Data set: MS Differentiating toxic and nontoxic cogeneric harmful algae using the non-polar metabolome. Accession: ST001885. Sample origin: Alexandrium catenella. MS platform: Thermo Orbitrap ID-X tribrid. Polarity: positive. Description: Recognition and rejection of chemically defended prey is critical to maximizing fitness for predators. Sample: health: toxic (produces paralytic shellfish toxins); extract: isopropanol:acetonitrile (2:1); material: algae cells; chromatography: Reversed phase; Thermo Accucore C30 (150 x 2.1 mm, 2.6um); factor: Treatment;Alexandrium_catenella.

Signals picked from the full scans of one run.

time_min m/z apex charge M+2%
6.99 822.661 9.1e5 1 -
6.99 889.689 8.2e5 - -
6.99 890.724 7.7e5 - -
6.99 832.703 6.7e5 1 -
7.00 915.705 1.5e6 1 25
7.00 878.745 1.5e6 1 -
7.00 846.661 1.1e6 1 -
7.00 852.729 9.2e5 1 -
7.01 884.734 3.6e6 - -
7.01 796.682 3.3e6 1 15
7.01 878.781 1.5e6 1 23
7.01 872.677 1.5e6 1 -
7.01 904.760 1.3e6 - -
7.01 953.764 1.2e6 - -
7.01 758.630 1.0e6 1 -
7.01 868.703 9.9e5 1 -
7.01 886.741 9.3e5 1 -
7.01 892.797 8.9e5 1 -
7.01 892.703 7.3e5 1 -
7.01 954.812 7.2e5 - -
7.01 813.658 6.7e5 - -
7.01 994.844 6.6e5 1 -
7.01 1002.776 5.4e5 - -
7.01 926.781 4.5e5 1 -
7.01 740.619 4.5e5 - -
7.02 782.666 3.8e6 1 -
7.02 808.703 3.0e6 1 12
7.02 1020.801 1.9e6 1 41
7.02 941.663 1.7e6 1 -
7.02 712.588 1.7e6 1 -
7.02 942.755 8.9e5 1 -
7.02 940.739 6.1e5 - -
7.02 863.616 5.8e5 1 -
7.02 1428.075 5.6e5 1 -
7.03 1006.786 3.7e6 1 -
7.03 902.744 1.3e6 1 -
7.03 928.739 1.1e6 1 -
7.03 980.827 1.0e6 1 25
7.03 928.797 6.1e5 1 -
7.03 836.734 5.9e5 1 -
7.03 695.561 4.8e5 - -
7.03 902.781 4.7e5 - -
7.03 1479.138 4.5e5 1 -
7.04 959.731 1.8e6 - -
7.04 1200.959 1.1e6 1 33
7.04 859.722 1.1e6 - -
7.04 862.749 9.3e5 1 -
7.04 924.708 7.6e5 - -
7.04 889.703 6.2e5 - -
7.04 988.854 5.2e5 1 -
7.04 1038.870 5.1e5 1 -
7.04 1905.396 4.9e5 - -
7.05 974.724 4.3e6 1 28
7.05 882.718 3.8e6 1 -
7.05 952.760 2.1e6 - -
7.05 898.692 1.9e6 - -
7.05 952.797 1.9e6 1 -
7.05 991.757 1.7e6 - -
7.05 1042.786 1.3e6 1 -
7.05 1014.737 1.3e6 - -
7.05 1158.818 1.1e6 1 -
7.05 1024.854 1.1e6 1 -
7.05 1955.412 1.1e6 1 103
7.05 918.718 1.0e6 1 -
7.05 1931.412 9.9e5 1 98
7.05 876.729 9.6e5 - -
7.05 860.734 9.5e5 1 -
7.05 1339.042 9.2e5 1 42
7.05 996.801 8.2e5 - -
7.05 944.734 7.5e5 1 -
7.05 1423.132 6.5e5 - -
7.05 985.747 6.2e5 - -
7.05 1059.666 5.8e5 - -
7.05 1028.770 4.6e5 1 -
7.05 1391.095 4.6e5 - -
7.05 1436.101 4.6e5 1 -
7.05 1961.370 4.4e5 - -
7.06 1046.817 4.0e6 1 40
7.06 1606.153 2.7e6 1 52
7.06 978.812 2.6e6 1 -
7.06 967.679 2.6e6 1 23
7.06 966.812 1.1e6 1 -
7.06 978.776 1.1e6 1 -
7.06 173.448 9.7e5 - -
7.06 918.776 8.9e5 - -
7.06 1398.936 8.4e5 1 32
7.06 1018.786 6.2e5 - -
7.06 1908.412 5.0e5 - -
7.06 901.548 4.5e5 - -
7.07 1124.834 4.1e6 1 33
7.07 784.645 3.6e6 1 13
7.07 1224.865 3.1e6 1 43
7.07 932.762 2.0e6 - -
7.07 1379.106 1.2e6 1 62
7.07 946.777 1.1e6 - -
7.07 992.827 1.0e6 1 -
7.07 943.205 8.7e5 - -
7.07 1103.773 7.9e5 1 -
7.07 1829.365 7.6e5 1 78
7.07 834.718 6.4e5 1 -
7.07 854.724 5.6e5 - -
7.07 736.645 4.6e5 - -
7.07 955.816 4.4e5 - -
7.08 492.405 2.0e6 1 -
7.08 1250.880 6.9e5 1 -
7.08 849.680 5.0e5 - -
7.08 930.813 4.7e5 - -
7.08 888.765 4.6e5 - -
7.09 810.661 1.2e6 1 20
7.09 536.577 1.2e6 1 -
7.09 479.392 1.1e6 - -
7.09 1232.886 8.3e5 1 51
7.09 841.632 7.3e5 1 -
7.09 810.697 5.9e5 - -
7.09 1494.157 5.6e5 - -
7.09 623.681 5.1e5 - -
7.09 1399.063 5.1e5 1 -
7.09 1006.807 5.1e5 1 -
7.10 938.781 2.7e6 1 19
7.10 888.729 1.0e6 1 -
7.10 958.807 8.8e5 1 -
7.10 965.800 7.9e5 - -
7.10 804.672 6.6e5 1 -
7.10 972.823 5.3e5 - -
7.10 943.737 5.1e5 - -
7.10 1437.148 5.1e5 1 -
7.10 1155.327 1.9e6 1 76
7.10 886.750 7.9e5 - -
7.10 760.645 7.6e5 1 -
7.10 998.786 6.4e5 1 -
7.10 932.791 5.7e5 1 -
7.10 458.420 5.3e5 - -
7.10 862.713 4.9e5 1 -
7.10 734.630 4.4e5 1 -
7.11 1017.694 2.2e6 1 -
7.11 943.679 2.0e6 1 -
7.11 990.797 1.5e6 1 36
7.11 1040.770 1.4e6 1 -
7.11 967.758 9.8e5 - -
7.11 1169.343 4.4e5 1 84
7.11 930.776 4.3e5 - -
7.12 904.760 4.1e6 1 70
7.12 885.716 3.8e6 - -
7.12 1008.802 3.6e6 1 30
7.12 1082.817 3.0e6 1 28
7.12 1022.817 2.2e6 1 -
7.12 859.700 2.1e6 - -
7.12 642.603 2.0e6 1 -
7.12 1096.833 1.8e6 1 33
7.12 1393.121 1.8e6 1 -
7.12 994.698 1.7e6 - -
7.12 982.786 1.3e6 - -
7.12 964.854 1.2e6 1 -
7.12 762.661 1.0e6 1 -
7.12 1080.823 1.0e6 1 -
7.12 1016.752 9.9e5 - -
7.12 1017.773 9.3e5 - -
7.12 909.716 8.1e5 1 -
7.12 832.739 5.7e5 - -
7.12 883.700 5.7e5 - -
7.12 907.772 5.5e5 - -
7.12 1519.158 5.5e5 1 56
7.12 917.663 4.4e5 1 -
7.13 1058.817 3.6e6 1 31
7.13 950.838 3.0e6 1 17
7.13 1072.833 2.1e6 1 -
7.13 924.823 2.1e6 1 -
7.13 878.745 2.1e6 1 -
7.13 1341.079 1.8e6 1 46
7.13 1018.864 1.8e6 1 -
7.13 920.771 1.5e6 1 -
7.13 908.792 1.5e6 1 -
7.13 1375.940 1.1e6 - -
7.13 1032.880 1.0e6 1 -
7.13 997.805 8.3e5 - -
7.13 924.708 6.3e5 - -
7.13 833.743 5.4e5 - -
7.13 565.603 5.2e5 - -
7.14 1857.396 1.3e6 1 77
7.14 1723.403 1.1e6 - -
7.14 1807.381 7.3e5 - -
7.14 1809.387 6.9e5 - -
7.14 1300.036 6.6e5 - -
7.14 1881.397 6.2e5 1 -
7.14 1697.386 5.2e5 - -
7.15 917.742 1.3e6 - -
7.15 1832.385 1.0e6 1 -
7.15 1749.418 6.7e5 1 -
7.15 1056.820 4.3e5 - -
7.16 1735.293 2.4e6 - -
7.16 1006.843 8.7e5 1 -
7.16 569.456 8.2e5 - -
7.16 902.723 7.2e5 - -
7.16 1006.828 6.9e5 - -
7.17 173.448 1.8e6 - -
7.17 942.776 1.8e6 1 -
7.17 927.719 1.7e6 1 -
7.17 982.749 1.3e6 - -
7.17 1782.369 9.0e5 1 -
7.17 1182.948 8.0e5 1 -
